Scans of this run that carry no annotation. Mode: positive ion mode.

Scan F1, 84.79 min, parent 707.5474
184.046; 100
185.148; 6
451.451; 11
561.535; 6
574.536; 6
580.458; 11
581.487; 28
582.958; 11
583.600; 12
592.477; 12
689.001; 6
689.671; 27
690.449; 16
691.050; 5

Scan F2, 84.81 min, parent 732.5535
184.013; 100
451.342; 3
591.611; 7
634.596; 3
714.538; 13
715.522; 11

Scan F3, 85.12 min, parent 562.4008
146.091; 9
237.286; 8
255.251; 11
279.274; 11
312.362; 8
326.316; 15
340.415; 20
427.426; 10
475.300; 10
530.791; 16
535.085; 17
544.484; 100
545.403; 10
552.855; 11

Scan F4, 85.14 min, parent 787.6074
184.071; 100
185.091; 12
531.591; 26
545.629; 9
559.599; 8
573.748; 7
606.501; 29
646.628; 10
647.631; 9
729.530; 9
745.815; 9
751.720; 12
769.829; 8
770.640; 7

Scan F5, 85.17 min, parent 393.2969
133.102; 15
175.008; 10
181.136; 11
207.182; 11
239.196; 21
281.255; 100
311.207; 32
332.365; 20
333.273; 43
347.397; 13
352.066; 18
374.655; 17
375.354; 82
376.310; 27

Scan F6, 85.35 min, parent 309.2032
111.097; 18
123.155; 14
139.125; 10
165.078; 8
175.129; 23
221.146; 69
231.246; 17
241.935; 20
251.259; 18
263.279; 35
273.254; 12
277.191; 16
281.136; 12
291.140; 100

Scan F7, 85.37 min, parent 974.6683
615.753; 29
631.776; 40
655.764; 26
677.879; 36
689.738; 40
703.861; 29
706.590; 37
792.921; 26
816.135; 44
857.394; 29
889.543; 70
927.562; 29
931.422; 27
957.057; 100

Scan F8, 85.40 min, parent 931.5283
286.957; 100
560.502; 3
579.244; 2
647.345; 5
649.488; 3
667.566; 10
689.616; 2
795.553; 2
800.674; 8
812.034; 2
871.551; 3
913.914; 5

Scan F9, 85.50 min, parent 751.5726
277.298; 19
362.399; 21
364.247; 77
365.363; 38
387.301; 47
388.382; 33
390.199; 47
391.201; 28
392.445; 31
479.468; 23
521.419; 17
533.115; 17
627.594; 46
733.688; 100

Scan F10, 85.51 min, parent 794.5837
95.085; 5
112.073; 3
116.021; 3
184.073; 100
198.974; 16
211.773; 3
212.148; 3
212.905; 3
299.262; 4
313.270; 4
521.452; 9
523.472; 12
549.480; 5
598.862; 3

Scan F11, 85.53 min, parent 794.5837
184.082; 20
493.434; 8
495.493; 18
509.426; 11
521.547; 40
523.512; 100
535.499; 28
537.595; 17
549.481; 40
551.592; 19
653.713; 37
735.516; 35
776.618; 8
777.700; 13

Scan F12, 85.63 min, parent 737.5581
263.226; 100
338.337; 12
473.367; 12
475.386; 37
591.646; 9
597.678; 12
601.313; 10
613.635; 27
661.703; 10
677.721; 14
695.557; 10
719.832; 61
720.634; 19
725.731; 20

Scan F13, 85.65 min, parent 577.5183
123.142; 8
151.141; 6
165.096; 7
239.211; 35
247.204; 24
255.187; 13
265.233; 97
313.312; 9
321.395; 24
341.349; 11
503.569; 14
559.608; 12
569.316; 13
577.526; 100

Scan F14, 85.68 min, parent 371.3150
111.097; 6
128.989; 24
133.072; 2
147.009; 28
177.006; 2
241.185; 35
259.141; 100
268.229; 2
353.292; 3
354.182; 2
355.131; 14

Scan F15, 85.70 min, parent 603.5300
247.253; 14
263.270; 24
265.264; 87
305.249; 11
313.184; 12
319.350; 24
321.270; 20
333.159; 21
339.336; 11
341.288; 100
473.398; 13
529.557; 21
547.681; 10
585.659; 19

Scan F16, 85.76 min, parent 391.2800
132.996; 13
149.036; 80
167.018; 22
177.009; 9
195.150; 53
257.228; 6
261.093; 81
279.164; 100
285.329; 6
304.289; 5
309.219; 7
329.311; 7
373.285; 50
374.146; 8

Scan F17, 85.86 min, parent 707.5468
184.043; 100
185.051; 7
436.391; 16
561.595; 6
581.561; 17
583.656; 16
592.625; 9
602.779; 11
620.559; 8
647.716; 22
664.432; 7
665.662; 7
671.769; 13
690.266; 17

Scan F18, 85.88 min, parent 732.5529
184.019; 100
591.527; 6
714.984; 12
715.753; 5

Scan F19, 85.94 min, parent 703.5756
183.992; 100
265.184; 3
340.239; 2
364.290; 11
365.266; 4
377.321; 2
433.231; 2
605.664; 3
644.841; 2
685.706; 16
686.656; 6

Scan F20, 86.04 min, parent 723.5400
249.200; 10
360.393; 10
364.380; 17
365.436; 6
444.329; 5
577.670; 15
597.365; 15
599.603; 100
608.478; 8
663.579; 6
664.530; 14
680.485; 9
705.628; 27
706.553; 8

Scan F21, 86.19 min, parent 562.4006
255.269; 39
262.296; 20
263.310; 24
312.292; 24
321.164; 14
354.289; 19
412.114; 13
443.063; 17
450.394; 15
526.379; 13
538.240; 13
544.600; 100
545.442; 62
554.355; 15

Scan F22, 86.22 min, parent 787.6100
184.021; 100
185.143; 11
475.526; 5
516.039; 5
523.447; 6
531.529; 13
545.607; 12
559.604; 6
560.476; 8
606.162; 17
674.672; 7
675.567; 5
769.680; 9
770.655; 12

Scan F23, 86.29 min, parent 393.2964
133.027; 13
239.226; 50
247.280; 14
263.209; 19
273.243; 13
281.202; 100
282.152; 16
287.274; 20
291.207; 11
322.267; 22
333.324; 49
357.353; 23
375.299; 78
376.287; 12

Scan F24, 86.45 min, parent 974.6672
627.763; 16
628.749; 21
655.696; 30
676.627; 15
689.788; 47
703.827; 20
736.624; 23
756.795; 17
771.346; 20
838.605; 56
843.575; 91
889.539; 34
957.119; 100
970.181; 49

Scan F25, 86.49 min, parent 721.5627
159.117; 6
166.812; 6
184.073; 100
185.078; 12
203.090; 5
255.079; 6
290.946; 7
469.194; 14
496.936; 7
603.318; 7
702.485; 6

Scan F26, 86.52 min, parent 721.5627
183.986; 61
288.248; 9
469.192; 17
595.376; 100
596.420; 9
597.428; 41
606.349; 36
607.399; 8
623.550; 9
634.532; 8
636.273; 9
661.557; 18
703.737; 36
704.615; 31

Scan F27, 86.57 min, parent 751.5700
277.262; 24
364.264; 87
365.146; 54
387.219; 31
388.398; 58
390.305; 76
391.300; 36
479.454; 37
493.467; 27
620.575; 26
627.636; 92
708.753; 30
733.673; 100
734.773; 51

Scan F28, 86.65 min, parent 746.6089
184.027; 100
386.419; 3
463.326; 4
491.078; 3
599.714; 3
605.575; 95
606.374; 3
623.674; 5
661.692; 3
687.666; 2
703.634; 40
704.658; 18
728.531; 6
729.603; 10

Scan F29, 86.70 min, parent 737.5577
185.084; 12
232.112; 18
263.299; 100
303.333; 12
455.345; 15
475.306; 40
519.460; 19
591.655; 13
601.382; 21
613.651; 18
631.885; 19
695.765; 12
702.944; 18
719.946; 32

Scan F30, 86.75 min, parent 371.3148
111.056; 5
129.047; 28
147.066; 30
177.163; 3
241.135; 31
259.203; 100
353.325; 2
355.147; 12

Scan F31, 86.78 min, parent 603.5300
177.209; 10
247.306; 23
263.252; 10
265.277; 100
313.308; 11
319.302; 8
321.269; 28
333.272; 14
339.294; 12
341.360; 61
529.568; 16
585.577; 13
586.533; 17
595.318; 14

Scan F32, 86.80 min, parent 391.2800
133.084; 10
148.988; 100
167.128; 32
177.156; 28
195.149; 47
261.198; 66
279.214; 87
285.343; 44
303.886; 8
309.162; 13
329.329; 10
347.429; 8
373.447; 29
374.281; 9

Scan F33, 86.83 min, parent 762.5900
184.026; 100
185.153; 28
186.121; 8
378.303; 3
402.354; 3
519.458; 9
577.542; 24
617.581; 3
621.748; 6
633.428; 4
702.775; 3
719.611; 4
744.695; 4
745.672; 6

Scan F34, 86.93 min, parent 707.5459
184.031; 100
185.058; 15
429.189; 5
467.414; 5
469.517; 7
494.441; 6
561.534; 10
566.616; 9
580.445; 5
581.535; 14
583.487; 9
592.404; 9
662.618; 6
689.864; 45

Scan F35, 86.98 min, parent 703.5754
184.019; 100
296.287; 3
340.372; 4
364.311; 10
365.286; 10
447.252; 4
453.242; 2
463.080; 5
583.608; 3
605.648; 5
651.689; 3
685.632; 24
695.102; 5

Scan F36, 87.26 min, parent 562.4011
227.287; 21
280.314; 24
294.005; 13
403.271; 15
450.323; 13
475.452; 17
494.269; 14
502.053; 23
527.411; 26
543.831; 20
544.657; 100
545.322; 22
546.578; 13
553.064; 19

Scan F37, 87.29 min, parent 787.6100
184.006; 100
185.069; 17
475.471; 7
531.468; 11
545.510; 8
559.554; 8
606.550; 21
647.486; 7
651.076; 6
651.688; 8
674.652; 5
745.588; 5
769.560; 20
770.611; 5

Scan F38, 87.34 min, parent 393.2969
140.090; 10
177.223; 15
227.115; 8
239.127; 20
243.264; 14
251.054; 10
256.881; 8
281.141; 100
287.299; 31
295.274; 16
319.228; 17
322.308; 12
333.264; 9
375.409; 83

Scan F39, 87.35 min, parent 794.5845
95.085; 5
109.101; 4
146.980; 4
158.969; 3
171.148; 3
184.073; 100
198.974; 11
307.681; 3
437.196; 3
486.085; 3
521.457; 7
523.470; 10
535.468; 4
549.485; 6

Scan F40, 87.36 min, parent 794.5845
183.995; 22
495.449; 15
509.570; 12
521.459; 45
523.466; 100
535.618; 17
537.524; 17
549.561; 43
551.592; 19
577.534; 10
653.673; 30
735.653; 37
777.757; 13
794.587; 45

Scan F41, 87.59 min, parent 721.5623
184.108; 23
469.315; 8
575.154; 6
579.184; 5
592.565; 6
595.404; 100
597.659; 29
599.664; 6
606.462; 24
623.649; 8
636.624; 6
661.580; 14
704.296; 41
713.720; 6

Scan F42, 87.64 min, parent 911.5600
282.992; 28
627.570; 3
628.718; 2
629.706; 16
649.691; 7
650.663; 9
651.668; 100
669.673; 5
893.617; 4

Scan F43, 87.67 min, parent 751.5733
362.389; 26
364.284; 100
365.303; 81
388.380; 41
390.343; 49
391.241; 13
463.341; 14
520.462; 12
605.884; 14
616.532; 13
627.716; 20
653.583; 14
688.635; 13
733.766; 72

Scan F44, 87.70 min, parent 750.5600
359.290; 13
361.260; 12
364.335; 100
365.249; 9
387.383; 45
390.280; 47
392.448; 9
479.458; 10
609.695; 23
626.694; 7
691.464; 6
707.653; 12
732.594; 25
733.461; 10

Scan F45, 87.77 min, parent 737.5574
184.013; 19
263.257; 93
319.295; 17
411.227; 17
475.389; 56
519.404; 27
520.321; 19
579.353; 35
596.707; 19
601.582; 37
613.652; 29
713.642; 22
719.566; 100
720.512; 64

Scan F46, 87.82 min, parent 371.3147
101.129; 3
111.107; 3
129.048; 28
147.047; 26
148.052; 2
195.190; 2
241.224; 28
259.180; 100
353.247; 4
354.171; 3
355.121; 10

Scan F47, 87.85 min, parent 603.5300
149.138; 10
163.197; 12
265.233; 100
266.208; 12
321.315; 37
323.277; 7
333.157; 11
341.319; 85
445.399; 9
519.398; 14
529.560; 24
547.684; 8
585.565; 52
586.558; 11

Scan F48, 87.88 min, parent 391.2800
113.063; 51
133.105; 8
149.044; 65
167.049; 8
177.075; 5
195.125; 19
233.245; 5
261.100; 57
279.146; 100
309.143; 9
331.323; 5
335.302; 5
363.242; 4
373.286; 10

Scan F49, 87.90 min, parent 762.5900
184.031; 100
185.084; 27
186.050; 5
309.332; 3
315.174; 4
378.412; 4
505.361; 3
539.337; 3
577.722; 15
621.587; 5
719.552; 12
732.477; 4
744.701; 20
745.688; 8

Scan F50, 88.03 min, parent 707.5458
184.047; 100
185.063; 25
411.224; 7
451.384; 8
533.336; 8
539.831; 7
579.463; 10
580.473; 11
581.494; 15
592.718; 10
627.696; 7
643.534; 8
672.638; 14
689.732; 25

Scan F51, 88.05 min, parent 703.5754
184.029; 100
364.306; 7
365.360; 4
577.506; 4
605.572; 7
685.633; 16
686.636; 4

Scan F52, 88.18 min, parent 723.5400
249.257; 4
364.322; 4
452.346; 3
467.470; 4
577.707; 5
597.640; 3
599.590; 100
600.708; 8
611.472; 3
625.617; 6
663.446; 5
664.869; 6
706.687; 3
714.692; 4

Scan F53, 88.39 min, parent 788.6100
184.050; 100
185.066; 6
476.350; 5
505.414; 5
517.502; 5
545.534; 6
603.666; 24
607.610; 8
647.699; 13
703.162; 5
729.640; 16
730.649; 7
745.534; 11
771.746; 14

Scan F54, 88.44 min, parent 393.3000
153.148; 13
195.086; 14
213.226; 10
239.216; 13
252.095; 16
263.202; 17
281.286; 100
295.225; 28
322.304; 11
333.229; 17
365.056; 13
375.371; 68
384.211; 23
385.025; 21

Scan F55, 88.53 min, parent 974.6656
366.018; 38
607.601; 53
611.546; 44
655.680; 67
661.636; 43
703.737; 83
824.566; 57
837.667; 36
843.548; 100
852.836; 31
873.607; 40
889.629; 61
956.911; 35
957.599; 30

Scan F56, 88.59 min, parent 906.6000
283.272; 7
287.019; 11
605.542; 8
607.573; 27
619.703; 8
624.643; 13
625.767; 7
646.474; 7
664.526; 10
747.744; 11
821.754; 100
847.042; 13
888.938; 7
890.080; 7

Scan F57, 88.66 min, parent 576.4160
163.155; 10
195.197; 11
265.809; 13
271.223; 9
314.256; 13
339.315; 34
359.242; 14
489.693; 14
491.367; 18
492.380; 10
502.552; 11
517.346; 15
558.584; 89
559.473; 100

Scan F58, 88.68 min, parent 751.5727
277.349; 13
361.329; 26
362.307; 26
364.246; 41
365.316; 45
388.387; 48
390.290; 56
391.248; 34
444.314; 18
610.616; 17
627.584; 63
707.759; 14
719.067; 16
733.700; 100

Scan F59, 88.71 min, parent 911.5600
282.947; 36
284.021; 4
509.224; 2
627.573; 7
629.627; 24
649.576; 4
650.605; 13
651.577; 100
655.743; 2
669.652; 4
789.683; 2

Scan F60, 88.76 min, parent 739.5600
191.189; 28
265.171; 61
285.247; 15
303.299; 45
321.215; 28
401.237; 14
457.329; 21
475.229; 27
529.538; 16
577.537; 19
603.752; 100
604.692; 29
680.672; 21
721.751; 28

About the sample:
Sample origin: Homo sapiens
Mass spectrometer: LTQ Orbitrap Velos
Preparation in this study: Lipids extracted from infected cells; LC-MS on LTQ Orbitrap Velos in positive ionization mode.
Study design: Lipidomics of human 2B4 cells mock-infected or infected with icSARS-CoV or the icSARS-CoV delta ORF6 mutant at MOI 5. Cells were harvested over a time course from 0 to 72 h post-infection, with replicates per group.
Time: 12 h post-infection
Dose: MOI 5
Strain: 2B4
Treatment: mock infection
Material: cells
Method: lipidomics, positive ionization, LTQ Orbitrap Velos
Dataset: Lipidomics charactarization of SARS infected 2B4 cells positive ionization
